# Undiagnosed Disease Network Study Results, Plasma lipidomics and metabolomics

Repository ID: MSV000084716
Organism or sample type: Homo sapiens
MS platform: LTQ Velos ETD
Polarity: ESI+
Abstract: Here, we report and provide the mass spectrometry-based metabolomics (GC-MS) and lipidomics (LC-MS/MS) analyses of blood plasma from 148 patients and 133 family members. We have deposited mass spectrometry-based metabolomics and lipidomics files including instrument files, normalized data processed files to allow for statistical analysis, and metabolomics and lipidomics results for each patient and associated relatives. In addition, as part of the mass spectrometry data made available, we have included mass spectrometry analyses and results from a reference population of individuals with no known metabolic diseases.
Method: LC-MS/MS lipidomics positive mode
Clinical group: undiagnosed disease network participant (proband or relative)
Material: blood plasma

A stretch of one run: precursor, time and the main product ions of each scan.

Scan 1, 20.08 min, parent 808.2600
ions = [(163.060, 0.030), (184.073, 0.233), (237.079, 1.000), (238.080, 0.476), (239.076, 0.690), (240.077, 0.136), (241.072, 0.050), (311.099, 0.048), (312.099, 0.032), (313.095, 0.057)]

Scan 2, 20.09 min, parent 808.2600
ions = [(237.078, 0.102), (238.068, 0.065), (239.051, 0.092), (758.181, 0.189), (759.119, 1.000)]

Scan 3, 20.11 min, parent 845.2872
ions = [(184.051, 0.186), (506.341, 0.072), (550.257, 0.092), (661.404, 0.089), (784.511, 0.256), (785.460, 1.000), (786.497, 0.234), (797.539, 0.087), (832.567, 0.089), (833.536, 0.072)]

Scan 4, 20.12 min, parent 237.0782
ions = [(97.136, 0.107), (104.122, 0.812), (107.097, 0.159), (121.105, 0.265), (135.147, 0.301), (162.171, 0.274), (177.132, 0.207), (201.257, 0.423), (219.235, 1.000), (224.125, 0.257)]

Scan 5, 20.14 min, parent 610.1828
ions = [(149.045, 0.154), (221.084, 0.308), (239.095, 0.097), (266.999, 0.105), (281.051, 0.200), (285.010, 0.195), (299.062, 0.136), (355.070, 1.000), (400.984, 0.151), (415.037, 0.103)]

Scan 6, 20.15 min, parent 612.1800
ions = [(149.045, 0.244), (221.084, 0.372), (223.081, 0.156), (281.051, 0.186), (285.010, 0.207), (287.007, 0.148), (355.070, 0.688), (356.070, 0.490), (357.068, 1.000), (402.983, 0.179)]

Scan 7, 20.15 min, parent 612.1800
ions = [(221.014, 0.041), (280.974, 0.044), (282.978, 0.036), (355.017, 0.676), (356.013, 0.538), (356.989, 1.000), (371.024, 0.034), (373.087, 0.049), (579.000, 0.081), (595.106, 0.038)]

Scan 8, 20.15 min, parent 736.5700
ions = [(183.973, 1.000), (184.976, 0.263), (186.003, 0.114)]

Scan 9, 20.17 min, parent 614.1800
ions = [(149.045, 0.193), (221.084, 0.256), (223.081, 0.263), (283.048, 0.170), (287.007, 0.206), (355.070, 0.213), (356.071, 0.283), (357.068, 1.000), (358.068, 0.504), (359.066, 0.656)]

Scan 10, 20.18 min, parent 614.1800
ions = [(223.045, 0.042), (283.028, 0.057), (355.027, 0.205), (356.036, 0.333), (357.029, 1.000), (358.023, 0.521), (359.004, 0.701), (373.047, 0.045), (581.027, 0.110), (597.097, 0.071)]

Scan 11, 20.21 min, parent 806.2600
ions = [(163.060, 0.030), (184.073, 0.033), (237.079, 1.000), (238.080, 0.246), (239.076, 0.294), (311.098, 0.061)]

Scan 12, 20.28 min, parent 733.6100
ions = [(184.073, 1.000), (185.077, 0.268), (186.078, 0.108)]

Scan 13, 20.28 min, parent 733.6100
ions = [(184.031, 1.000), (185.039, 0.264), (186.020, 0.096), (715.589, 0.182)]

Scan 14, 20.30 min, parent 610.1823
ions = [(149.045, 0.154), (221.084, 0.305), (239.095, 0.096), (266.999, 0.112), (281.051, 0.193), (285.010, 0.190), (299.062, 0.130), (355.070, 1.000), (400.984, 0.147), (415.037, 0.108)]

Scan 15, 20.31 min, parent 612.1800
ions = [(281.111, 0.040), (283.064, 0.040), (355.096, 0.590), (356.118, 0.376), (357.108, 1.000), (373.098, 0.058), (579.141, 0.072)]

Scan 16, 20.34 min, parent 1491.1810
ions = [(713.497, 0.034), (731.568, 0.587), (732.511, 0.535), (745.548, 0.041), (760.510, 0.955), (761.500, 0.813), (774.550, 0.089), (775.474, 0.095), (943.511, 0.990), (944.544, 1.000)]

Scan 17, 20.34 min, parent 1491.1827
ions = [(731.512, 0.625), (745.606, 0.039), (760.514, 1.000), (774.599, 0.088), (942.988, 0.121), (943.594, 0.989)]

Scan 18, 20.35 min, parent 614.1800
ions = [(149.045, 0.285), (221.084, 0.346), (223.081, 0.358), (283.048, 0.260), (287.006, 0.271), (356.070, 0.254), (357.068, 1.000), (358.068, 0.487), (359.065, 0.626), (404.981, 0.244)]

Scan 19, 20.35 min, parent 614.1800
ions = [(283.025, 0.043), (355.095, 0.176), (356.002, 0.248), (357.015, 1.000), (358.000, 0.497), (359.007, 0.659), (373.089, 0.039), (375.138, 0.044), (581.058, 0.128), (597.029, 0.077)]

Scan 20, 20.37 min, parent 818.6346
ions = [(184.105, 0.324), (689.952, 0.039), (759.548, 0.149), (760.592, 1.000)]

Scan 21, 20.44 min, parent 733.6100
ions = [(184.073, 1.000), (185.077, 0.266), (186.078, 0.104)]

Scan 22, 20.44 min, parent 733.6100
ions = [(183.997, 1.000), (185.009, 0.290), (186.024, 0.093), (715.658, 0.154)]

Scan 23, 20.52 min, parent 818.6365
ions = [(183.999, 0.364), (504.271, 0.394), (505.351, 0.280), (506.370, 0.316), (526.363, 0.209), (675.788, 0.512), (676.857, 0.836), (677.598, 1.000), (759.511, 0.516), (760.554, 0.347)]

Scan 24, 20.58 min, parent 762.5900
ions = [(183.978, 1.000), (184.969, 0.280), (185.978, 0.112), (378.171, 0.129), (385.170, 0.055)]

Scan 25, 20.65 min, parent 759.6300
ions = [(183.963, 1.000), (185.046, 0.267), (186.018, 0.107), (741.516, 0.170)]

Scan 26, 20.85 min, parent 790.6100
ions = [(125.000, 0.039), (184.073, 1.000), (185.077, 0.406), (186.078, 0.401), (187.081, 0.076)]

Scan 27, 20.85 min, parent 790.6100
ions = [(184.001, 1.000), (184.989, 0.435), (185.997, 0.409), (187.001, 0.115), (649.498, 0.055), (747.416, 0.048)]

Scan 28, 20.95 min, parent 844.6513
ions = [(183.977, 0.208), (550.253, 0.045), (659.633, 0.147), (785.419, 0.083), (786.489, 1.000), (826.804, 0.032)]

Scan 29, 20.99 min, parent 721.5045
ions = [(184.101, 1.000), (281.215, 0.183), (311.304, 0.158), (596.779, 0.166), (597.631, 0.362), (623.445, 0.108), (663.568, 0.142), (686.438, 0.183), (703.742, 0.125), (704.766, 0.205)]

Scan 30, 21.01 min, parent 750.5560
ions = [(146.982, 0.581), (184.073, 1.000), (185.077, 0.192), (359.259, 0.090), (361.273, 0.174), (387.289, 0.118), (390.277, 0.119), (604.539, 0.179), (625.520, 0.095), (626.519, 0.256)]

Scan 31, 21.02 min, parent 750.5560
ions = [(184.023, 0.219), (359.279, 0.064), (364.255, 0.202), (390.242, 0.699), (392.264, 0.183), (609.504, 0.061), (625.521, 0.982), (626.508, 1.000), (663.490, 0.152), (732.634, 0.085)]

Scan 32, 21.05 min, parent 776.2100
ions = [(184.018, 1.000), (185.005, 0.186), (237.040, 0.253), (238.036, 0.071), (239.056, 0.100), (385.250, 0.067), (390.317, 0.090), (392.318, 0.135), (505.150, 0.070), (732.544, 0.058)]

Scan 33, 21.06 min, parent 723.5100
ions = [(184.153, 0.131), (577.756, 0.065), (598.570, 0.071), (599.489, 1.000), (608.393, 0.073), (625.506, 0.092), (663.370, 0.112), (664.486, 0.364), (705.527, 0.106), (706.511, 0.157)]

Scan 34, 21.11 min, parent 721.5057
ions = [(184.073, 1.000), (185.077, 0.237), (186.078, 0.138)]

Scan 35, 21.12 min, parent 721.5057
ions = [(184.029, 1.000), (185.028, 0.376), (186.070, 0.183), (479.306, 0.042), (480.406, 0.072), (481.438, 0.084), (575.645, 0.034), (596.734, 0.052), (597.593, 0.067), (703.406, 0.043)]

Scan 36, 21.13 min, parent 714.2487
ions = [(206.971, 0.056), (236.977, 1.000), (311.028, 0.162), (355.029, 0.083), (370.973, 0.123), (385.001, 0.081), (429.000, 0.032), (444.984, 0.052), (459.060, 0.058), (533.097, 0.035)]

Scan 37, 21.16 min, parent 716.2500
ions = [(237.079, 1.000), (238.080, 0.277), (239.076, 0.326), (311.097, 0.039)]

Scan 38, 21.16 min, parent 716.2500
ions = [(237.072, 1.000), (238.062, 0.356), (239.059, 0.407), (311.095, 0.110), (312.184, 0.059), (313.147, 0.094), (371.100, 0.093), (373.249, 0.094), (387.134, 0.062), (447.140, 0.073)]

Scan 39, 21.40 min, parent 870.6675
ions = [(490.436, 0.066), (506.494, 0.031), (528.304, 0.038), (685.648, 0.031), (810.642, 0.036), (811.626, 0.316), (812.598, 1.000), (824.644, 0.037), (852.753, 0.053)]

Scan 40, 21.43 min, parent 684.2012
ions = [(149.045, 0.333), (221.085, 0.477), (225.043, 0.299), (281.051, 0.199), (285.010, 0.204), (341.018, 1.000), (355.070, 0.624), (359.029, 0.739), (400.985, 0.186), (429.089, 0.320)]

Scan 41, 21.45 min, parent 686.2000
ions = [(149.045, 0.589), (221.084, 0.762), (341.017, 1.000), (342.018, 0.572), (343.015, 0.954), (355.070, 0.658), (357.067, 0.717), (359.029, 0.690), (361.026, 0.730), (431.087, 0.547)]

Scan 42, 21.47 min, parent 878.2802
ions = [(237.031, 0.233), (311.035, 0.036), (607.099, 0.069), (828.210, 0.144), (829.122, 1.000)]

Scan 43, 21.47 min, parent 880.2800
ions = [(163.060, 0.051), (223.063, 0.039), (237.079, 1.000), (238.080, 0.237), (239.076, 0.230), (311.098, 0.059)]

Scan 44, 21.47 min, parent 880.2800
ions = [(237.056, 0.164), (238.080, 0.045), (239.092, 0.039), (609.124, 0.047), (829.275, 0.031), (830.587, 0.229), (831.199, 1.000)]

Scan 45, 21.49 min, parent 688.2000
ions = [(149.045, 0.428), (221.084, 0.429), (223.080, 0.334), (341.017, 0.329), (343.015, 1.000), (344.016, 0.476), (345.013, 0.465), (357.068, 0.628), (361.026, 0.780), (431.087, 0.393)]

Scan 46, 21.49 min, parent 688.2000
ions = [(342.982, 0.151), (356.009, 0.088), (356.984, 0.199), (358.022, 0.099), (358.986, 0.118), (429.035, 0.116), (430.016, 0.263), (431.010, 1.000), (431.996, 0.528), (432.982, 0.833)]

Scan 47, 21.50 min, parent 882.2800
ions = [(163.061, 0.042), (223.063, 0.034), (237.079, 1.000), (238.080, 0.424), (239.076, 0.547), (240.077, 0.104), (241.072, 0.031), (311.098, 0.045), (313.096, 0.040)]

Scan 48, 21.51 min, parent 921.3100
ions = [(279.235, 0.128), (733.799, 0.077), (735.507, 0.081), (823.447, 0.073), (835.652, 1.000), (836.481, 0.412), (837.268, 0.130), (861.550, 0.112), (882.394, 0.095), (903.669, 0.160)]

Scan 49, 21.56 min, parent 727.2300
ions = [(363.219, 0.302), (364.276, 0.347), (389.098, 0.208), (603.508, 0.155), (647.434, 0.234), (668.568, 0.234), (681.529, 0.331), (683.274, 0.228), (698.561, 0.189), (709.688, 1.000)]

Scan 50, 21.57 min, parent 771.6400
ions = [(184.025, 1.000), (629.580, 0.092), (630.520, 0.788), (711.486, 0.078), (753.606, 0.153)]

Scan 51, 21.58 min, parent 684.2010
ions = [(149.045, 0.304), (221.084, 0.464), (225.043, 0.283), (281.051, 0.181), (285.010, 0.173), (341.017, 1.000), (355.070, 0.733), (359.028, 0.714), (400.984, 0.154), (429.088, 0.443)]

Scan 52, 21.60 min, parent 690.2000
ions = [(223.080, 0.515), (343.015, 0.850), (344.015, 0.699), (345.013, 1.000), (357.067, 0.525), (358.069, 0.477), (359.065, 0.553), (361.027, 0.689), (362.025, 0.600), (363.023, 0.814)]

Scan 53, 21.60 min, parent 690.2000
ions = [(343.086, 0.101), (344.974, 0.103), (356.943, 0.169), (358.162, 0.113), (359.011, 0.171), (431.017, 0.394), (432.058, 0.454), (433.014, 1.000), (433.992, 0.388), (434.959, 0.479)]

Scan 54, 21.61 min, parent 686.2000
ions = [(149.045, 0.516), (221.084, 0.727), (341.017, 0.992), (342.017, 0.469), (343.016, 1.000), (355.070, 0.622), (357.068, 0.743), (359.028, 0.819), (361.026, 0.782), (431.085, 0.563)]

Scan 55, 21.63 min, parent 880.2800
ions = [(163.060, 0.044), (223.064, 0.048), (237.079, 1.000), (238.080, 0.260), (239.076, 0.227), (311.099, 0.043)]

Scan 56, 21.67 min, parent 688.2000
ions = [(341.069, 0.091), (342.961, 0.195), (357.080, 0.186), (358.070, 0.085), (359.188, 0.088), (429.081, 0.156), (429.975, 0.231), (430.992, 1.000), (432.024, 0.533), (433.033, 0.708)]

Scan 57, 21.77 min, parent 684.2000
ions = [(149.045, 0.197), (221.084, 0.486), (225.043, 0.221), (239.095, 0.131), (281.051, 0.176), (341.018, 0.903), (355.070, 0.904), (359.029, 0.640), (400.984, 0.141), (429.089, 1.000)]

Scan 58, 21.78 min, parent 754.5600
ions = [(361.279, 0.161), (362.262, 0.277), (363.258, 0.153), (392.307, 0.703), (393.276, 1.000), (394.252, 0.515), (735.568, 0.047), (736.524, 0.291)]

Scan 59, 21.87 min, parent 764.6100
ions = [(184.044, 1.000), (185.038, 0.271), (186.002, 0.102)]

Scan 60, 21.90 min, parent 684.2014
ions = [(149.045, 0.305), (221.084, 0.463), (225.043, 0.275), (281.051, 0.193), (285.010, 0.172), (341.017, 1.000), (355.070, 0.693), (359.028, 0.735), (400.984, 0.173), (429.088, 0.436)]

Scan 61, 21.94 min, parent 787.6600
ions = [(183.986, 1.000), (184.975, 0.162), (186.024, 0.060), (768.979, 0.033), (769.617, 0.111)]

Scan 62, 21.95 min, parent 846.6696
ions = [(183.988, 0.157), (661.626, 0.043), (787.680, 0.142), (788.614, 1.000), (797.182, 0.104), (816.384, 0.038)]

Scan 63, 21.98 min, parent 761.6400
ions = [(184.014, 1.000), (185.028, 0.317), (186.106, 0.086), (742.817, 0.031), (743.600, 0.206)]

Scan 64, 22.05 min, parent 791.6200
ions = [(125.000, 0.037), (184.073, 1.000), (185.077, 0.296), (186.078, 0.183)]

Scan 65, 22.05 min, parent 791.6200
ions = [(184.014, 1.000), (185.038, 0.320), (186.020, 0.165), (762.120, 0.117), (781.732, 0.041)]

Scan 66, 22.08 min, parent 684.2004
ions = [(149.045, 0.294), (221.084, 0.476), (225.043, 0.283), (281.051, 0.204), (285.010, 0.182), (341.018, 1.000), (355.070, 0.716), (359.028, 0.747), (400.984, 0.175), (429.088, 0.403)]

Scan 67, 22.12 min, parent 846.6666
ions = [(146.980, 0.081), (184.073, 1.000), (371.815, 0.064), (383.775, 0.063), (465.503, 0.078), (538.961, 0.061), (729.464, 0.062), (773.083, 0.063), (787.555, 0.135), (830.407, 0.060)]

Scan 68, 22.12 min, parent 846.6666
ions = [(184.020, 0.040), (661.629, 0.582), (705.585, 0.034), (787.439, 0.458), (788.555, 1.000), (797.418, 0.036), (816.406, 0.107)]

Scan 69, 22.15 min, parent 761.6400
ions = [(184.020, 1.000), (185.058, 0.332), (186.104, 0.092), (743.632, 0.176)]

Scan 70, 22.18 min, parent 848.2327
ions = [(149.045, 0.087), (163.060, 0.097), (184.073, 0.707), (221.084, 0.089), (237.079, 1.000), (281.051, 0.143), (299.062, 0.090), (341.018, 0.096), (355.070, 0.358), (415.036, 0.081)]

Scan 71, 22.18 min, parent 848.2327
ions = [(183.997, 0.224), (236.998, 1.000), (311.028, 0.168), (354.973, 0.358), (371.020, 0.125), (428.986, 0.091), (503.013, 0.156), (576.989, 0.080), (664.424, 0.086), (815.183, 0.087)]

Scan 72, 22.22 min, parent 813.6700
ions = [(184.006, 1.000), (185.023, 0.279), (186.003, 0.094), (794.591, 0.073), (795.683, 0.206)]

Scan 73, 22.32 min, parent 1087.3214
ions = [(281.089, 0.200), (355.000, 1.000), (356.061, 0.262), (429.011, 0.216), (430.117, 0.292), (431.058, 0.234), (503.051, 0.340), (504.064, 0.189), (1039.048, 0.891), (1053.262, 0.302)]

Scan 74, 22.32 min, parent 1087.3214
ions = [(281.120, 0.262), (355.062, 0.847), (356.090, 0.607), (429.078, 0.537), (430.082, 0.466), (503.039, 0.506), (504.122, 0.508), (1036.808, 0.194), (1037.964, 1.000), (1052.274, 0.188)]

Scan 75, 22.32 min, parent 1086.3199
ions = [(267.018, 0.114), (281.043, 0.246), (341.033, 0.252), (355.051, 1.000), (429.111, 0.613), (445.105, 0.142), (503.045, 0.626), (1036.421, 0.152), (1037.227, 0.497), (1051.288, 0.253)]

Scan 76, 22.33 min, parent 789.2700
ions = [(184.027, 1.000), (184.998, 0.109), (186.067, 0.046), (207.016, 0.039), (237.029, 0.368), (238.108, 0.148), (311.067, 0.039), (371.089, 0.037)]

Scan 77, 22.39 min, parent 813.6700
ions = [(183.995, 1.000), (184.997, 0.233), (185.970, 0.078), (753.541, 0.033), (754.524, 0.033), (794.485, 0.043), (795.582, 0.225)]

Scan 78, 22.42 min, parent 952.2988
ions = [(237.043, 0.206), (311.059, 0.032), (607.111, 0.045), (681.121, 0.100), (902.318, 0.164), (903.175, 1.000)]

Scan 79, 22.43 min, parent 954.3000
ions = [(163.060, 0.045), (223.064, 0.062), (237.079, 1.000), (238.080, 0.271), (239.076, 0.193), (311.098, 0.058)]

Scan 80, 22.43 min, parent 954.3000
ions = [(236.972, 0.155), (237.994, 0.047), (238.993, 0.032), (683.058, 0.068), (903.653, 0.073), (904.429, 0.236), (905.116, 1.000)]

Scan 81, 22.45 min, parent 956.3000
ions = [(163.060, 0.049), (223.064, 0.049), (237.079, 1.000), (238.080, 0.390), (239.076, 0.485), (240.077, 0.094), (311.097, 0.043), (313.096, 0.046)]

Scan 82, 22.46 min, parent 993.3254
ions = [(358.062, 0.243), (387.169, 0.239), (739.466, 0.503), (833.681, 0.215), (853.570, 0.320), (877.506, 0.212), (949.872, 0.298), (974.591, 0.449), (975.647, 1.000), (976.392, 0.343)]

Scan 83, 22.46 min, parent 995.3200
ions = [(778.513, 0.662), (833.622, 0.493), (875.358, 0.339), (909.841, 0.556), (935.667, 1.000), (936.594, 0.254), (959.674, 0.557), (966.552, 0.319), (977.249, 0.337), (979.573, 0.261)]

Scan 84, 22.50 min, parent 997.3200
ions = [(283.334, 0.149), (356.243, 0.217), (757.405, 0.316), (825.799, 0.226), (912.560, 1.000), (920.310, 0.173), (937.169, 0.370), (979.019, 0.157), (979.911, 0.375), (980.816, 0.243)]

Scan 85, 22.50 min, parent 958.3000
ions = [(237.008, 0.063), (238.013, 0.045), (238.970, 0.070), (685.123, 0.038), (687.141, 0.030), (704.407, 0.034), (907.505, 0.067), (908.312, 0.265), (909.143, 1.000)]

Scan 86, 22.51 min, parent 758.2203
ions = [(149.045, 0.597), (221.084, 0.484), (225.043, 0.280), (281.051, 1.000), (299.062, 0.683), (341.018, 0.715), (355.070, 0.488), (359.029, 0.508), (415.037, 0.600), (429.089, 0.210)]

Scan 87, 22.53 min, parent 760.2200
ions = [(149.045, 0.728), (184.073, 0.541), (221.084, 0.595), (281.051, 1.000), (283.048, 0.490), (299.062, 0.715), (341.018, 0.563), (343.015, 0.419), (355.070, 0.467), (417.035, 0.590)]

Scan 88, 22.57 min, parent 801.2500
ions = [(184.011, 1.000), (185.005, 0.175), (782.615, 0.217), (783.682, 0.030)]

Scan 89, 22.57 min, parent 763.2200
ions = [(149.045, 0.621), (184.073, 0.582), (281.051, 0.389), (282.052, 0.366), (283.048, 0.577), (301.059, 0.400), (343.015, 0.371), (344.016, 0.360), (638.585, 1.000), (639.588, 0.401)]

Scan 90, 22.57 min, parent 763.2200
ions = [(281.010, 0.380), (282.032, 0.435), (283.005, 0.692), (284.008, 0.370), (505.053, 0.466), (506.045, 0.634), (507.031, 0.563), (508.017, 0.387), (638.535, 1.000), (639.537, 0.369)]

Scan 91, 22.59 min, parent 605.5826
ions = [(299.212, 0.794), (300.230, 0.037), (345.304, 0.032), (346.303, 0.745), (569.536, 0.060), (570.485, 1.000), (587.824, 0.089), (588.505, 0.960)]

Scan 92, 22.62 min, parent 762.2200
ions = [(149.045, 1.000), (184.073, 0.532), (221.084, 0.525), (281.051, 0.687), (282.051, 0.483), (283.049, 0.865), (301.059, 0.694), (343.015, 0.667), (361.026, 0.539), (417.035, 0.568)]

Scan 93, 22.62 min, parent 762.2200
ions = [(281.002, 0.672), (281.994, 0.502), (282.963, 1.000), (283.981, 0.300), (430.999, 0.552), (433.008, 0.419), (504.999, 0.866), (506.026, 0.534), (506.979, 0.924), (638.560, 0.323)]

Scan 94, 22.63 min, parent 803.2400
ions = [(184.034, 1.000), (185.032, 0.135), (185.995, 0.042), (661.566, 0.061), (662.629, 0.034), (679.502, 0.074), (759.486, 0.339), (760.567, 0.199), (784.599, 0.096)]

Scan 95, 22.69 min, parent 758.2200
ions = [(147.066, 0.223), (149.045, 0.572), (221.084, 0.484), (225.043, 0.302), (281.051, 1.000), (299.062, 0.673), (341.018, 0.732), (355.070, 0.482), (359.029, 0.520), (415.037, 0.601)]

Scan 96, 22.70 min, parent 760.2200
ions = [(149.045, 0.886), (221.084, 0.596), (281.051, 1.000), (283.048, 0.458), (299.062, 0.658), (341.017, 0.527), (343.015, 0.435), (355.070, 0.377), (359.029, 0.427), (417.034, 0.489)]

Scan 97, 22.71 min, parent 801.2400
ions = [(183.972, 1.000), (184.991, 0.160), (782.564, 0.187), (783.608, 0.050)]

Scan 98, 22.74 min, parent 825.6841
ions = [(184.005, 1.000), (765.572, 0.032), (766.524, 0.131), (807.608, 0.217)]

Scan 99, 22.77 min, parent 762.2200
ions = [(146.982, 0.158), (149.045, 0.092), (184.073, 0.362), (221.084, 0.046), (281.051, 0.071), (283.048, 0.070), (301.060, 0.053), (343.015, 0.073), (361.026, 0.049), (638.584, 1.000)]

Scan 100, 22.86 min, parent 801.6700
ions = [(183.995, 1.000), (184.992, 0.186), (185.989, 0.071), (782.628, 0.068), (783.616, 0.182)]

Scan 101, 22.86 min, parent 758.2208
ions = [(149.045, 0.653), (184.073, 0.523), (221.084, 0.487), (225.043, 0.283), (281.051, 1.000), (299.062, 0.676), (341.018, 0.725), (355.070, 0.437), (359.029, 0.536), (415.037, 0.536)]

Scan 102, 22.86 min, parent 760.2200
ions = [(149.045, 0.204), (184.073, 1.000), (221.084, 0.138), (281.051, 0.227), (283.048, 0.098), (299.062, 0.161), (341.018, 0.125), (343.016, 0.108), (359.028, 0.108), (417.035, 0.117)]

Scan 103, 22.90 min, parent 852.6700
ions = [(184.014, 1.000), (184.990, 0.247), (185.995, 0.076), (669.541, 0.044), (792.625, 0.157), (793.584, 0.489), (809.487, 0.041), (834.742, 0.032)]

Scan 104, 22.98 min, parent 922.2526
ions = [(149.045, 0.085), (163.061, 0.076), (221.084, 0.100), (237.079, 1.000), (281.051, 0.102), (311.098, 0.075), (341.018, 0.136), (355.070, 0.216), (359.029, 0.101), (429.089, 0.088)]

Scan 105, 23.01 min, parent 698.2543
ions = [(147.066, 0.147), (149.045, 0.465), (207.032, 0.213), (221.084, 1.000), (225.043, 0.601), (239.095, 0.323), (281.051, 0.395), (295.103, 0.350), (299.062, 0.270), (369.122, 0.143)]

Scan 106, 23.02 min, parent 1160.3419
ions = [(397.211, 0.720), (429.145, 0.950), (740.772, 0.653), (825.157, 0.865), (826.635, 0.961), (839.590, 0.781), (1032.729, 0.648), (1035.940, 0.847), (1112.369, 0.997), (1142.805, 1.000)]

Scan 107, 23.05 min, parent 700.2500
ions = [(149.045, 0.647), (207.032, 0.232), (221.084, 1.000), (222.085, 0.256), (223.081, 0.335), (225.043, 0.637), (239.095, 0.308), (281.051, 0.313), (295.103, 0.269), (299.062, 0.235)]

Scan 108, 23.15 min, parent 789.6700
ions = [(184.015, 1.000), (184.981, 0.209), (185.990, 0.045), (770.573, 0.153), (771.666, 0.117)]

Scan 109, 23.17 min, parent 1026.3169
ions = [(237.071, 0.152), (311.112, 0.030), (681.164, 0.037), (755.154, 0.083), (976.261, 0.133), (977.204, 1.000), (978.022, 0.106)]

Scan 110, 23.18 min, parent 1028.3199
ions = [(163.060, 0.042), (207.068, 0.036), (223.064, 0.070), (237.079, 1.000), (238.080, 0.241), (239.076, 0.174), (311.099, 0.054)]

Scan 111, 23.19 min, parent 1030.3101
ions = [(163.061, 0.039), (223.063, 0.050), (237.079, 1.000), (238.079, 0.365), (239.076, 0.375), (240.076, 0.059), (311.099, 0.050)]

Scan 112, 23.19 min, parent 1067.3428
ions = [(125.879, 0.065), (433.858, 0.075), (476.490, 0.064), (712.506, 0.064), (843.395, 0.499), (890.340, 0.066), (891.213, 0.070), (899.457, 0.919), (955.518, 1.000), (1011.583, 0.174)]

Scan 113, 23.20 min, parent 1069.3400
ions = [(901.335, 0.145), (956.521, 0.162), (957.512, 0.176), (1011.764, 0.039), (1012.544, 0.653), (1013.410, 1.000), (1051.351, 0.068)]

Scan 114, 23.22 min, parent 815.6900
ions = [(184.029, 1.000), (185.016, 0.340), (186.103, 0.103), (797.644, 0.320)]

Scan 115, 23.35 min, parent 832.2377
ions = [(149.045, 0.311), (221.084, 0.459), (225.043, 0.168), (281.051, 0.468), (285.010, 0.201), (299.062, 0.316), (341.018, 0.268), (355.070, 1.000), (359.029, 0.181), (415.037, 0.265)]

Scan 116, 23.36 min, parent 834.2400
ions = [(149.045, 0.474), (221.084, 0.667), (281.051, 0.586), (283.048, 0.246), (285.009, 0.291), (299.061, 0.360), (341.017, 0.256), (355.070, 1.000), (356.070, 0.522), (357.067, 0.690)]

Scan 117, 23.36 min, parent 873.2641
ions = [(309.195, 0.061), (732.533, 0.058), (813.455, 1.000), (814.489, 0.323), (816.635, 0.058), (835.705, 0.100), (843.758, 0.555), (854.553, 0.093), (855.843, 0.160), (856.610, 0.101)]

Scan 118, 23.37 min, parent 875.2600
ions = [(637.494, 0.076), (639.530, 0.086), (692.636, 0.922), (815.580, 1.000), (816.684, 0.840), (835.654, 0.561), (836.772, 0.317), (843.700, 0.162), (844.924, 0.277), (857.661, 0.107)]
